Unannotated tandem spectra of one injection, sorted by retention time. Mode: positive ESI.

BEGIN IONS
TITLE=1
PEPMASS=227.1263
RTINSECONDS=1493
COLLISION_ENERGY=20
45.0332 916
56.0559 999
57.0486 250
118.8932 250
END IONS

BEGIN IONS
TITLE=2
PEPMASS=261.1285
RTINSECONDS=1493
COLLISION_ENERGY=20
47.9762 77
101.0951 77
141.9553 444
261.1264 999
END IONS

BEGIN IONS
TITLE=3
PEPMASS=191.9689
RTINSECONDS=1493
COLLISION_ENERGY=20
41.1014 158
76.3880 158
80.1701 158
90.9458 999
132.9568 648
133.9668 561
172.6160 158
185.4294 158
END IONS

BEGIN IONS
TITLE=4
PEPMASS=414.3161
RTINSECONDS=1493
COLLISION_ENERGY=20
57.0700 896
102.1091 155
133.0422 155
156.9908 758
209.1168 879
279.9834 999
320.7941 155
333.3459 155
339.8280 155
END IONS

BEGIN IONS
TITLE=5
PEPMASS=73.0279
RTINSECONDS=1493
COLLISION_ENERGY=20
46.5660 118
55.9340 999
END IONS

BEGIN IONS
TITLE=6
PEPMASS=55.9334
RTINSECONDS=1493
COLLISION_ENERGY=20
55.9323 999
END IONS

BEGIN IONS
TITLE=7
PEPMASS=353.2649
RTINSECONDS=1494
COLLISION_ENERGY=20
43.0164 599
44.0576 566
89.0583 882
143.9458 999
165.0889 649
193.9284 266
201.1995 150
204.8427 483
248.9889 616
END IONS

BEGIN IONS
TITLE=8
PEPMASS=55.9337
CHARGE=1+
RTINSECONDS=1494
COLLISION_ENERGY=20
55.9334 999
END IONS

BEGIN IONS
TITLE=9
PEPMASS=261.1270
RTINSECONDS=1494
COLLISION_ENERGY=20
41.0551 94
51.0762 94
55.9343 406
56.9418 198
103.1408 94
201.9914 448
261.1306 999
END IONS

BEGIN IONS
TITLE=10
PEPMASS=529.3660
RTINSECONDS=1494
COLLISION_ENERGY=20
45.0323 999
62.9178 140
209.1144 640
315.1800 671
348.4055 140
397.0325 140
464.5200 140
481.3635 140
504.1094 140
529.3622 265
END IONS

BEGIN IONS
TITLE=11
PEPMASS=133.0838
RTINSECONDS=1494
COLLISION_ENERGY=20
45.0330 999
76.9632 187
105.0974 187
130.0355 187
END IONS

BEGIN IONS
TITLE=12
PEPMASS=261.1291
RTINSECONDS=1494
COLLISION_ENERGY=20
98.8932 107
148.9915 428
251.0394 107
261.1260 999
END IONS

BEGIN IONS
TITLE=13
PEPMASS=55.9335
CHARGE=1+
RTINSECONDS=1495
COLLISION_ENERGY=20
55.9337 999
55.9401 255
END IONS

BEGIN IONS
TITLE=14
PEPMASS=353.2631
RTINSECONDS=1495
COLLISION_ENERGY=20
45.0333 999
53.0494 74
73.0272 297
152.9050 140
153.9399 74
201.9850 74
255.1802 74
260.2746 74
291.9787 446
END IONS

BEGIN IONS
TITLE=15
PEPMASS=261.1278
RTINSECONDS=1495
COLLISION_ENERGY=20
43.0537 209
45.0597 86
55.9323 438
98.9764 342
112.9674 342
138.0079 86
143.0004 438
213.8733 86
261.1268 999
END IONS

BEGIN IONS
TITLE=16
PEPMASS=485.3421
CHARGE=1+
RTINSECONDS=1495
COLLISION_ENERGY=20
45.0331 999
58.0727 355
287.7159 74
310.3410 74
320.0063 74
344.9991 74
355.3694 74
377.8988 74
485.3445 198
END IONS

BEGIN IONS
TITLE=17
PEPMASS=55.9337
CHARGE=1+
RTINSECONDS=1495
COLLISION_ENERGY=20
55.9334 999
END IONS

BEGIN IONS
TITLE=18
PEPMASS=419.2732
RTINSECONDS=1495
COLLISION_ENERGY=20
45.0322 896
111.0391 823
183.0401 132
225.8932 529
244.8501 602
256.8047 132
270.8009 294
307.8242 382
307.8640 191
319.8320 132
359.2457 382
400.9317 132
419.2678 999
END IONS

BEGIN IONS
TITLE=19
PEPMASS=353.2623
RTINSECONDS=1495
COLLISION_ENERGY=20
45.0333 999
134.9212 326
173.9529 431
273.0995 95
END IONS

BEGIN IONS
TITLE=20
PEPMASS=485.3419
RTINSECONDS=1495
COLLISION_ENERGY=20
45.0325 818
53.9334 117
71.0834 999
73.0296 519
91.8868 117
133.0839 649
135.0695 117
137.0155 234
141.9950 117
143.9462 376
161.0923 636
209.8925 117
220.7428 117
245.8720 519
305.2234 117
315.1801 376
320.2243 246
350.7388 117
391.8311 208
399.8436 117
424.8299 415
426.8643 661
END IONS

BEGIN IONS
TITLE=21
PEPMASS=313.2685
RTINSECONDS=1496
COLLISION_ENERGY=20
45.0331 874
100.9150 999
108.1191 187
128.9445 187
189.1851 187
231.9333 458
232.9304 312
END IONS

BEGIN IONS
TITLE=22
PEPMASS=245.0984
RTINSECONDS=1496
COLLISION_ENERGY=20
43.0528 999
64.0512 173
171.1156 980
177.1219 173
184.1816 173
END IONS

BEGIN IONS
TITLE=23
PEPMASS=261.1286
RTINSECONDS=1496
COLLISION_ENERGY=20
214.2436 458
219.2276 106
240.2748 106
261.1285 999
END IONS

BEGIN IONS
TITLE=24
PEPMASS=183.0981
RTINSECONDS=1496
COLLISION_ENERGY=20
43.6508 161
45.0336 999
64.2828 161
67.8312 161
94.7625 161
121.6112 161
END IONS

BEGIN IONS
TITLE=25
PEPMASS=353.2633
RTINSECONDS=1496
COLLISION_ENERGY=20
41.0309 58
44.0110 337
45.0329 999
87.0351 58
144.8658 162
218.8670 58
291.9865 58
353.2603 285
END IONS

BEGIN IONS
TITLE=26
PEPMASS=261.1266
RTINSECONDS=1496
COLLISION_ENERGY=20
40.9624 999
56.9654 468
102.9366 191
130.0893 191
140.9560 744
161.0079 829
186.0120 191
198.0241 191
261.1271 531
END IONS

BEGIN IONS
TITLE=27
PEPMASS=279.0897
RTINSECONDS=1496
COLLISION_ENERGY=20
41.0410 633
55.9343 774
56.9432 732
100.9289 338
114.9559 563
117.9342 957
128.9628 549
128.9816 676
158.9705 816
163.1454 703
201.0454 436
205.0130 338
238.0506 520
259.8817 127
279.0897 999
END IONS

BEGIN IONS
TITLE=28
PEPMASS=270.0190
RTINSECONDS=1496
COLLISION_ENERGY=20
45.0343 393
55.9346 319
73.0270 308
87.9142 96
131.0005 999
131.9838 542
152.9854 308
165.8975 298
166.9412 213
170.9484 138
172.1332 96
185.9513 330
186.1921 96
188.0670 96
254.2324 372
END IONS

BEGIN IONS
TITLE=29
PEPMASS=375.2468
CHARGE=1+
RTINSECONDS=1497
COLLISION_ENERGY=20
43.0217 28
59.0315 28
84.9596 93
172.0713 28
183.2102 28
284.0963 28
286.8080 127
295.8695 161
326.3814 65
375.2474 999
END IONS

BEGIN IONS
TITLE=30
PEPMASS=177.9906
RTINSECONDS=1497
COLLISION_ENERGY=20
40.7896 102
56.9644 999
73.8246 102
107.9505 409
143.0759 102
END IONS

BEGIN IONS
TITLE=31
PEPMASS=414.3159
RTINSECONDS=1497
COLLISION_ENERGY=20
45.0331 572
61.0398 436
128.1195 82
165.0887 354
176.2236 82
227.1248 999
271.1512 708
291.2271 472
310.0974 82
321.1151 82
334.8110 82
343.8906 82
END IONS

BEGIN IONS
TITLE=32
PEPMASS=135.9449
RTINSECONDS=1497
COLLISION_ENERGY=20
44.9914 978
68.9788 999
77.2973 191
89.7896 191
END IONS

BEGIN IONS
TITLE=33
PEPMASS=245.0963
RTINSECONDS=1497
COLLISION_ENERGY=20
56.0478 999
57.0691 866
92.4300 300
END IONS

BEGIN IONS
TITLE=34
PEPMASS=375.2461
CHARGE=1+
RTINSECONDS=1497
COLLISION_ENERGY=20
114.9569 105
122.9930 23
140.9686 118
153.9864 115
191.9374 44
236.9965 90
311.8928 72
336.2908 23
343.2438 23
375.2479 999
END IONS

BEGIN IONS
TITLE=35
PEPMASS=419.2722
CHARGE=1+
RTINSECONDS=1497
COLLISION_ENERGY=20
57.0486 47
169.9461 47
191.1516 147
237.8108 47
239.3037 47
278.6967 47
419.2738 999
END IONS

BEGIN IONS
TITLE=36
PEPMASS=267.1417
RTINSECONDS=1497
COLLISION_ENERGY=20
40.9836 81
45.0328 999
57.0725 549
57.9903 81
61.0395 621
105.0121 567
117.8671 81
117.9660 387
130.9192 198
193.0008 297
193.9953 351
222.9686 351
234.9063 81
238.2181 81
END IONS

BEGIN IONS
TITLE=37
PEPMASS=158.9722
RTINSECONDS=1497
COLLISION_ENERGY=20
56.9411 999
56.9640 437
59.0487 534
70.9567 262
128.9624 87
140.1116 87
END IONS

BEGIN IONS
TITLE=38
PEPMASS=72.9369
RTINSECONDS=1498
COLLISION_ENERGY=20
55.9335 999
62.1733 225
63.6016 225
65.8179 225
66.7662 225
END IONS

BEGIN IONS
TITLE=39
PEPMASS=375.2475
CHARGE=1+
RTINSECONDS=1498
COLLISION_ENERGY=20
55.9429 34
72.0876 186
144.8315 30
173.1575 30
188.0799 30
196.2234 30
208.2290 30
209.8015 30
244.8152 122
254.9529 47
314.8567 30
339.0693 30
355.1917 30
375.2482 999
END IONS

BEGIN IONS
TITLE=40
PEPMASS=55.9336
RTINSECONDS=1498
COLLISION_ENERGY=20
41.9217 150
46.2235 150
48.6810 150
54.0570 150
55.9340 999
END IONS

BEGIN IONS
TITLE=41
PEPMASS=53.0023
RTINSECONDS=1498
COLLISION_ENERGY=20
48.4914 999
48.7863 999
END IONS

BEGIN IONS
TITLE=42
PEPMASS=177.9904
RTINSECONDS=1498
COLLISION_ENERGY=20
41.0551 999
74.0760 999
109.5423 999
126.0941 999
141.4412 999
167.7160 999
END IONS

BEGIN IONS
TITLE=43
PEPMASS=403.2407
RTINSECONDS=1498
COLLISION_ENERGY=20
73.0038 384
244.1715 346
273.8504 999
279.8787 346
286.2834 346
300.8361 922
382.3943 346
386.0049 346
END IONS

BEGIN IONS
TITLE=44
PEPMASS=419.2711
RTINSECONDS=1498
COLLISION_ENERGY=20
279.1167 88
353.9723 88
356.9114 206
403.8354 88
419.2725 999
END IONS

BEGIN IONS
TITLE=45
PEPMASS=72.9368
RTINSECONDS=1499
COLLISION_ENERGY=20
46.0441 136
52.3284 136
55.9337 999
65.6204 136
END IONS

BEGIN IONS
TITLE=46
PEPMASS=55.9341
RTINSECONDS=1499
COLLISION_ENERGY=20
55.9335 999
END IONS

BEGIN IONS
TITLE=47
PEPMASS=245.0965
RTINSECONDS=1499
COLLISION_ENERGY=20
43.9504 999
136.1273 999
197.9312 999
END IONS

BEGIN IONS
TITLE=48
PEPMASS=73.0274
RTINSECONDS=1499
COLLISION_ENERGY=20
49.7749 999
50.7443 999
END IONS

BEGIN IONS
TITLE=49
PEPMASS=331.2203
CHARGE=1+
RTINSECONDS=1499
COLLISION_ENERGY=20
41.0408 586
71.0835 999
72.9361 423
91.0900 98
122.8501 98
130.0853 358
150.9263 163
154.9693 98
173.9812 554
174.0313 413
181.9893 576
210.0000 597
210.9438 348
243.9062 402
244.9731 250
255.8724 163
313.2696 402
331.2200 825
END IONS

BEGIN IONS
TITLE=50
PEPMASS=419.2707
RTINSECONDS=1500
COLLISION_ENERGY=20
163.9433 140
179.0179 140
195.0737 140
227.0999 140
227.9176 562
232.1059 140
232.9639 140
240.1482 140
307.2973 140
338.6642 140
360.2122 718
419.2726 999
END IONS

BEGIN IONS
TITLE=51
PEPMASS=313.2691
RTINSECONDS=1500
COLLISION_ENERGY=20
45.0363 739
55.9347 200
56.0478 639
81.9445 180
88.0629 999
170.9432 779
179.8938 180
220.2364 180
221.7516 360
231.8546 180
300.6931 180
END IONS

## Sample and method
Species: Homo sapiens
Acquired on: Bruker TIMS tof MS
Study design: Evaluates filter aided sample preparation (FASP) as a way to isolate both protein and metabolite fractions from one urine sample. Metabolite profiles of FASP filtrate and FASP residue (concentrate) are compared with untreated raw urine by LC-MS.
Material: urine
Extract: FASP residue (concentrate)
Sample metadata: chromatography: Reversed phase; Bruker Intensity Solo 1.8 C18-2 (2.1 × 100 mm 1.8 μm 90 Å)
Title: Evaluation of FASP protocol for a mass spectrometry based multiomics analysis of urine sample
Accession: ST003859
